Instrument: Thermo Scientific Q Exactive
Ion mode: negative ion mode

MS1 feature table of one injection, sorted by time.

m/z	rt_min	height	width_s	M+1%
241.086	18.08	1.3e5	26	-
313.186	18.08	1.0e5	16	-
341.192	18.08	9.9e4	16	-
147.102	18.08	9.2e4	18	-
123.989	18.08	4.4e4	36	-
369.198	18.08	3.9e4	16	-
156.078	18.09	3.7e5	22	9
178.060	18.09	3.3e5	21	-
145.043	18.09	3.1e5	8	9
293.064	18.09	2.6e5	25	7
94.951	18.09	1.3e5	16	-
239.040	18.09	9.4e4	17	-
256.111	18.09	8.6e4	18	-
147.105	18.09	5.2e4	17	-
375.067	18.09	5.1e4	22	-
146.104	18.09	4.2e4	13	-
385.016	18.10	4.8e4	31	-
145.041	18.11	1.6e5	7	-
141.070	18.13	3.2e5	5	-
96.939	18.13	2.6e5	4	-
175.109	18.15	6.7e4	21	-
98.975	18.15	5.6e4	4	-
271.082	18.16	2.7e5	23	-
98.974	18.16	1.7e5	14	-
391.041	18.16	4.1e4	21	-
217.058	18.17	6.4e4	25	-
78.937	18.18	9.3e4	18	-
140.964	18.19	3.2e5	4	-
154.941	18.19	5.6e4	10	-
97.000	18.21	2.9e5	8	-
145.154	18.21	2.4e5	11	-
173.177	18.21	1.4e5	7	-
131.131	18.21	4.5e4	18	-
141.070	18.22	4.2e5	22	-
95.010	18.22	1.3e5	4	-
99.038	18.22	5.0e4	16	-
140.964	18.24	2.6e5	10	-
186.125	18.24	2.1e5	18	9
96.985	18.24	6.8e4	5	-
131.035	18.24	6.6e4	4	-
96.939	18.25	3.0e5	17	-
96.960	18.25	1.6e5	4	-
88.998	18.25	4.4e4	20	-
154.941	18.27	5.7e4	11	-
96.960	18.32	1.9e5	8	-
95.010	18.34	1.3e5	4	-
155.063	18.37	6.0e4	29	-
78.981	18.38	9.3e4	18	-
96.960	18.41	1.8e5	3	-
98.974	18.41	1.6e5	27	-
145.042	18.41	8.4e4	6	-
140.964	18.44	2.3e5	12	-
145.043	18.44	9.3e4	18	-
96.939	18.45	2.9e5	21	-
278.001	18.45	1.2e5	44	-
96.985	18.45	6.4e4	3	-
155.066	18.45	6.2e4	6	-
247.990	18.45	5.2e4	35	-
173.178	18.46	4.9e4	12	-
141.070	18.50	2.2e5	8	-
313.931	18.52	1.7e5	25	-
96.985	18.54	6.7e4	8	-
155.065	18.57	5.5e4	5	-
95.010	18.59	1.3e5	3	-
78.981	18.59	8.9e4	3	-
145.155	18.59	6.3e4	12	-
89.051	18.59	4.3e4	8	-
97.000	18.60	2.9e5	4	-
141.070	18.61	1.9e5	4	-
96.960	18.61	1.9e5	2	-
96.939	18.63	2.9e5	11	-
94.951	18.63	1.3e5	10	-
155.065	18.65	5.5e4	10	-
96.960	18.69	1.6e5	2	-
96.940	18.72	4.9e4	4	-
96.960	18.73	1.9e5	5	-
96.961	18.78	1.9e5	2	-
140.964	18.79	1.4e5	8	-
96.985	18.81	7.4e4	12	-
141.071	18.82	1.3e5	6	-
98.974	18.83	1.5e5	7	-
96.960	18.84	2.0e5	7	-
98.974	18.89	1.4e5	9	-
96.960	18.90	2.0e5	6	-
96.985	18.92	6.7e4	6	-
122.025	18.93	4.6e4	7	-
96.960	18.95	1.8e5	2	-
